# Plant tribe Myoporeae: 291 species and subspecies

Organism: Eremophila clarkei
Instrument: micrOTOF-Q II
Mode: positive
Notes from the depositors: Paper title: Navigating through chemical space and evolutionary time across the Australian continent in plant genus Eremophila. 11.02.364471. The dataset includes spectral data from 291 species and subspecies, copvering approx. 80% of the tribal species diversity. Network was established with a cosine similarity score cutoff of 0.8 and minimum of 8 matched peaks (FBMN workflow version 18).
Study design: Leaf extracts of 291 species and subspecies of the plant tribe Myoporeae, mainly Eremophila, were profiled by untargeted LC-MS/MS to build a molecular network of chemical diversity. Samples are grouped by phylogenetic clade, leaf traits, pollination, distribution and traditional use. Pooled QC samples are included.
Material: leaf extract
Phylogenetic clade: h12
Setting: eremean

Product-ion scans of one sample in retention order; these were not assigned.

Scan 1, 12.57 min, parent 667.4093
strong (>30%): 299.200 315.195 317.211 333.206 335.221
medium (5-30%): 205.160 271.207 281.190 297.184 300.204 316.197 318.215 334.210 336.222
weak (<5%): 203.180 243.136 289.214 298.187

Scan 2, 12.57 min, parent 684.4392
strong (>30%): 333.206 334.209 335.220 350.232
medium (5-30%): 299.202 315.196 317.211 336.226 351.237 352.247
weak (<5%): 316.196 318.218

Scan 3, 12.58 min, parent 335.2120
strong (>30%): 95.085 105.070 107.086 109.101 119.086 133.100 135.081 139.075 145.101 147.116 159.116 161.133 175.111 187.148 215.145 225.129 243.137 271.206

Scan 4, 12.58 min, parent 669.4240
strong (>30%): 299.200 317.211 335.222
medium (5-30%): 205.158 271.207 289.214 300.207 315.194 316.199 318.215 333.207 334.208 336.226
weak (<5%): 281.190 297.186 319.218

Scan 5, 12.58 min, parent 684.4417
strong (>30%): 333.206 335.221
medium (5-30%): 299.199 315.196 317.211 334.210 336.223 350.233 351.237 352.246
weak (<5%): 316.196 318.220

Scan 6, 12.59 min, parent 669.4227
strong (>30%): 299.199 317.210 335.220
medium (5-30%): 205.157 271.204 300.203 315.194 316.199 318.214 333.208 336.225
weak (<5%): 281.191 289.212 319.217 334.206

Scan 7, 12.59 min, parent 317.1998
strong (>30%): 81.070 105.070 107.085 119.085 121.102 135.080 137.060 145.100 147.116 159.117 169.103 175.111 187.148 189.165 211.147 225.128 253.197 271.206

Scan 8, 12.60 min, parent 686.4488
strong (>30%): 317.210 333.205 335.221 352.247
medium (5-30%): 299.202 315.194 318.211 334.211 336.225 350.232 351.236 353.248 355.190
weak (<5%): 300.204 316.201 337.224

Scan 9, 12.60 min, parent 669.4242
strong (>30%): 299.201 317.211 335.221
medium (5-30%): 205.159 271.207 289.212 300.204 315.194 316.199 318.214 333.206 336.224
weak (<5%): 281.190 334.212

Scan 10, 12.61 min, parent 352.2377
strong (>30%): 137.059 139.075 145.101 147.116 161.132 175.112 187.148 189.163 205.160 215.142 225.127 243.139 253.193 271.204 281.189 299.200 317.210
medium (5-30%): 135.079

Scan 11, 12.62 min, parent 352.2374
strong (>30%): 119.083 135.079 145.100 147.116 161.131 175.111 187.145 189.162 205.158 225.128 253.196 271.206 281.189 289.216 299.200 317.209
medium (5-30%): 139.075 215.144

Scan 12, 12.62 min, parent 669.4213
strong (>30%): 299.200 317.210 335.221
medium (5-30%): 205.157 271.206 300.205 315.195 316.198 318.215 333.202 336.225
weak (<5%): 281.188 289.214 334.213

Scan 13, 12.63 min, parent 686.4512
strong (>30%): 317.211 333.203 335.221
medium (5-30%): 299.200 315.196 316.194 318.213 334.211 336.224 350.231 351.238 352.246 353.245 355.188
weak (<5%): 300.206 319.217 337.229

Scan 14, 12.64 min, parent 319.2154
strong (>30%): 81.070 93.070 95.085 105.069 119.085 121.102 145.100 147.116 159.118 189.165 209.131 211.145 223.147
medium (5-30%): 107.086 109.101 139.074 187.146 215.145

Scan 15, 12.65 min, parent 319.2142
strong (>30%): 81.070 95.087 119.085 121.101 133.101 147.115 159.116 189.163 209.131 223.152
medium (5-30%): 93.070 105.069 107.086 109.099 139.075 145.100 187.148 213.164

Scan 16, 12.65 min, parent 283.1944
strong (>30%): 209.133 223.148
medium (5-30%): 157.103 169.100 181.105 194.109 195.115 199.151 208.119 210.136 211.153 212.128 213.160 224.148 225.129 250.171 264.185 265.197

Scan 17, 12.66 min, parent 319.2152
strong (>30%): 81.069 95.086 119.087 121.101 159.116 189.163 209.132 223.149
medium (5-30%): 93.070 105.070 107.084 133.101 139.075 145.101 147.116 187.146 213.166 265.190

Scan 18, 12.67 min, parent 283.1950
strong (>30%): 195.115 209.132 210.142 223.146
medium (5-30%): 169.101 181.098 182.103 183.118 194.108 211.141 213.162 221.136 224.148 225.130 225.165 241.163 250.183 265.193

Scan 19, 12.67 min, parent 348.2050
strong (>30%): 137.060 145.100 175.110 215.144 237.127 243.136 297.185 315.194
medium (5-30%): 97.028 107.085 113.024 135.082 147.117 157.102 209.133 217.157 225.130 295.168

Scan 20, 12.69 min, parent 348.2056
strong (>30%): 135.080 137.061 145.101 175.111 215.142 237.128 243.140 295.168 297.181 315.195
medium (5-30%): 81.069 209.134 217.155 225.133 238.129 267.175 277.156 313.180

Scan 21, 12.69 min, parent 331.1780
strong (>30%): 81.070 97.028 107.085 113.024 135.079 137.059 145.101 215.141 243.140
medium (5-30%): 95.085 105.071 109.064 119.085 163.075 175.112 203.143 225.127 297.185

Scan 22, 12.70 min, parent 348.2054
strong (>30%): 137.059
medium (5-30%): 97.028 105.069 113.023 135.081 145.103 161.094 175.112 203.141 215.142 237.127 243.136 253.157 267.173 295.168 297.187 313.177 315.192

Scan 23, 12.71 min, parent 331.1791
strong (>30%): 81.071 97.028 105.069 107.084 113.024 119.085 135.080 137.060 145.101 161.132 175.113 215.142 243.136
medium (5-30%): 159.117 161.094 173.092 213.124 217.157

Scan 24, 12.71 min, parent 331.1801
strong (>30%): 81.069 113.023 135.079 137.060 145.100 175.112 215.144 243.137
medium (5-30%): 97.028 105.070 107.085 109.065 119.085 147.115 161.096 161.133 173.094 197.135

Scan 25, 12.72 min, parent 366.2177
strong (>30%): 137.058
medium (5-30%): 81.070 95.086 109.061 138.066 157.102 161.129 163.073 173.096 177.125 203.141 211.109 225.126 253.161 267.186 271.167 285.184 295.172

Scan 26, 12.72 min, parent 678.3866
strong (>30%): 313.181 331.190 348.215
medium (5-30%): 314.183 315.194 332.191 333.210 349.218
weak (<5%): 295.167 329.167 350.241

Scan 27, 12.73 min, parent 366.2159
strong (>30%): 137.060 253.160 271.175
medium (5-30%): 81.069 109.064 138.064 139.074 161.128 175.112 176.122 177.128 185.137 201.128 203.142 211.115 254.159 267.176 295.167

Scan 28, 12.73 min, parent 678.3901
strong (>30%): 313.180 331.192 348.214
medium (5-30%): 295.168 314.180 332.194 333.207 349.219
weak (<5%): 315.191 329.179 350.229

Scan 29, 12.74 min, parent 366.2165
strong (>30%): 137.060 253.155 271.168
medium (5-30%): 81.070 109.066 138.063 145.103 159.121 161.132 173.097 175.108 176.120 203.140 225.160 254.157 267.174 277.153 295.167

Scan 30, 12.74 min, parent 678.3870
strong (>30%): 313.178 331.190 348.215
medium (5-30%): 314.185 315.193 332.190 333.205 349.222 350.232
weak (<5%): 295.168 329.162

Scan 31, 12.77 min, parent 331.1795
strong (>30%): 81.069 97.028 109.063 113.024 135.080 137.060 145.101 175.115 215.142 243.142
medium (5-30%): 95.086 105.071 107.084 133.102 147.118 159.118 197.132 297.187

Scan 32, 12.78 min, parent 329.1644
strong (>30%): 105.068 135.080 137.060 163.075
medium (5-30%): 81.068 107.083 109.065 113.023 143.085 145.100 147.115 159.116 173.101 175.112 203.140 253.158 267.171 295.169

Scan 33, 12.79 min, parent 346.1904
strong (>30%): 135.083 137.059 175.113 295.168 313.183
medium (5-30%): 113.025 159.078 163.075 163.102 201.126 215.111 215.143 253.164 267.173 269.152 271.165 283.166 329.181

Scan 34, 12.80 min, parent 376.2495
strong (>30%): 86.065 137.059 209.128 292.203 293.182 302.186 358.257
medium (5-30%): 127.041 221.071 294.206 297.142 303.177 303.222 329.148 343.165 359.248

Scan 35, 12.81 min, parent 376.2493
strong (>30%): 209.131 292.209 293.195 302.191
medium (5-30%): 203.996 218.131 261.093 275.176 294.209 303.193 358.245

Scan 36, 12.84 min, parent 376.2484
strong (>30%): 209.128 292.202 293.189 302.184
medium (5-30%): 112.091 125.068 208.153 210.124 218.127 219.116 275.173 294.183 303.196 303.261 311.167 329.170 358.250 359.250

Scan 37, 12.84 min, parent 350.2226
strong (>30%): 137.058 161.132 269.190 297.185 315.196
medium (5-30%): 113.026 147.117 175.111 179.072 187.150 205.161 215.143 225.126 243.140 279.180 287.198 298.190 316.201

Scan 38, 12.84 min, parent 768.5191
strong (>30%): 376.259 393.285
medium (5-30%): 333.201 350.230 377.263 394.288
weak (<5%): 191.134 313.177 319.226 393.434 503.660 695.300

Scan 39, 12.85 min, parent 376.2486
strong (>30%): 209.128 292.200 293.189 302.187
medium (5-30%): 208.146 210.122 218.127 219.119 275.176 293.266 294.191 303.184 311.162 329.177 358.248 359.243
weak (<5%): 125.074 333.926

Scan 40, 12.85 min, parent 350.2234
strong (>30%): 137.059 147.117 297.184 315.194
medium (5-30%): 113.024 161.132 175.110 179.070 187.149 193.085 201.163 205.157 243.139 269.190 279.169 287.204 298.187 316.199

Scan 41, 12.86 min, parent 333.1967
strong (>30%): 81.069 85.029 95.085 105.071 107.085 113.023 119.087 133.100 135.082 137.060 145.102 147.116 161.132 179.069 187.146 269.188 297.183 315.196

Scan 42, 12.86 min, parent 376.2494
strong (>30%): 209.127 292.203 293.186 302.186
medium (5-30%): 208.138 210.125 217.108 218.125 275.174 283.163 294.188 303.194 311.170 329.172 358.248
weak (<5%): 119.082 219.113

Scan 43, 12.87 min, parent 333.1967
strong (>30%): 81.070 85.029 95.084 105.069 107.084 113.024 119.085 133.103 135.081 137.060 145.101 147.119 161.132 179.069 243.138 269.192 297.184 315.195

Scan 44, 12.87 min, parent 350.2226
strong (>30%): 147.115 161.133 297.185 315.192 316.198
medium (5-30%): 95.084 107.086 113.021 135.082 137.060 179.070 187.147 193.086 243.138 269.189 279.176 287.202 298.191

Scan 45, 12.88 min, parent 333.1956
strong (>30%): 85.029 95.085 105.070 107.085 109.101 113.023 119.086 133.101 135.080 137.059 145.101 147.118 159.116 161.133 179.070 187.149 269.188 297.186

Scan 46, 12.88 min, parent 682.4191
strong (>30%): 333.207 350.232
medium (5-30%): 315.194 334.209 335.215 351.236 352.242
weak (<5%): 297.182 316.198

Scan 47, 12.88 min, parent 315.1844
strong (>30%): 81.070 105.069 119.087 121.100 159.116 187.146 189.164
medium (5-30%): 95.085 107.085 113.022 133.101 135.079 137.061 145.102 147.118 161.130 243.178 271.204

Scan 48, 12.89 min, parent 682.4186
strong (>30%): 333.205 350.232
medium (5-30%): 315.194 334.207 351.233 352.246
weak (<5%): 316.197 335.213

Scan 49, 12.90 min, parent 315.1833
strong (>30%): 81.070 119.085 121.101 159.116 187.147 189.164
medium (5-30%): 93.069 95.085 105.069 107.085 109.066 113.024 133.102 145.101 147.117 157.097 161.132 243.171

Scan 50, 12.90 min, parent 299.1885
strong (>30%): 119.082 145.102 157.102 159.116 169.100 171.116 197.134 211.150 223.152 225.158 253.195
medium (5-30%): 95.085 107.085 109.101 131.087 187.152 213.156 255.210

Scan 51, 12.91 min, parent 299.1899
strong (>30%): 93.070 95.084 145.100 157.102 159.117 169.100 197.133 211.147 223.148 253.194
medium (5-30%): 119.090 171.117 173.133 183.120 185.132 213.160 225.127 225.161

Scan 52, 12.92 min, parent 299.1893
strong (>30%): 145.101 157.100 159.117 169.101 197.133 211.149 223.148 253.196
medium (5-30%): 95.085 107.086 119.085 131.085 160.120 171.116 183.115 185.131 187.148 225.162

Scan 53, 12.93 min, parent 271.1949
strong (>30%): 107.084 121.100 159.117 169.100 183.115 199.146 225.165 243.173
medium (5-30%): 135.117 170.107 171.117 173.133 184.119 197.129 201.166 226.167 244.180 253.193

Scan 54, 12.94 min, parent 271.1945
strong (>30%): 107.085 121.101 169.101 171.119 183.120 225.164 243.176
medium (5-30%): 133.099 145.101 159.119 170.109 173.136 184.122 197.128 199.145 211.150 215.143 244.174

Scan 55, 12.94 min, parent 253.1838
strong (>30%): 169.102 211.147
medium (5-30%): 170.103 183.117 196.128 197.134 212.151
weak (<5%): 154.075 211.250

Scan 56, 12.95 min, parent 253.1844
strong (>30%): 169.100 211.148
medium (5-30%): 170.107 183.116 197.136
weak (<5%): 182.122 212.152

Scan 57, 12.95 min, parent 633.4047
strong (>30%): 159.116 187.148 189.166 253.196 297.185 299.201 317.212
medium (5-30%): 121.103 145.097 157.103 173.132 195.099 211.146 223.151 271.207 281.190 315.197 505.367

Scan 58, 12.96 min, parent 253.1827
strong (>30%): 169.102 211.148
medium (5-30%): 145.103 170.106 183.124 197.136 212.154
weak (<5%): 93.069 141.069 156.093 159.133 171.111

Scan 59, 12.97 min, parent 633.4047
strong (>30%): 159.115 187.150 189.163 253.198 297.187 299.197 317.209
medium (5-30%): 155.067 157.105 185.129 190.169 223.144 271.209 281.187 298.187 300.204 315.199 505.363

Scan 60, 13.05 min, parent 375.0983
strong (>30%): 292.210 293.188 302.175 345.065 360.084
medium (5-30%): 121.095 163.153 171.113 197.123 209.123 265.108 302.218 315.077 315.183 331.081
